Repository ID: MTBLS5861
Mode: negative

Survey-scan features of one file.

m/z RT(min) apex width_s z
624.807 11.61 1.7e4 10 -
607.547 11.61 1.7e4 15 -
565.803 11.61 1.7e4 11 3
566.049 11.61 1.6e4 11 3
565.855 11.61 1.5e4 11 3
564.990 11.61 1.4e4 13 -
566.020 11.61 1.4e4 11 3
810.606 11.61 1.3e4 8 -
625.382 11.61 1.3e4 7 -
565.993 11.61 1.2e4 8 3
625.326 11.61 1.2e4 8 -
624.839 11.61 1.2e4 7 -
625.267 11.61 1.2e4 8 -
625.181 11.61 1.1e4 8 -
625.296 11.61 1.1e4 7 -
625.093 11.61 1.1e4 7 -
625.209 11.61 1.1e4 8 -
565.881 11.61 1.1e4 8 2
624.894 11.61 1.1e4 7 -
750.624 11.64 2.2e5 8 1
792.559 11.64 1.5e5 10 1
627.535 11.64 1.3e5 13 1
750.662 11.64 1.0e5 10 1
750.755 11.64 5.5e4 8 1
600.516 11.64 3.6e4 12 1
608.564 11.64 3.3e4 21 1
877.788 11.64 3.2e4 7 -
685.521 11.64 2.8e4 30 1
158.975 11.64 2.3e4 23 -
751.259 11.64 2.2e4 7 2
751.164 11.64 1.8e4 7 -
312.854 11.64 1.6e4 13 -
751.861 11.64 1.5e4 7 2
751.132 11.64 1.5e4 7 -
819.580 11.64 1.4e4 8 -
687.537 11.64 1.3e4 18 -
711.538 11.64 1.3e4 13 -
100.933 11.64 1.1e4 7 -
715.580 11.66 7.5e4 8 1
859.631 11.66 2.9e4 12 1
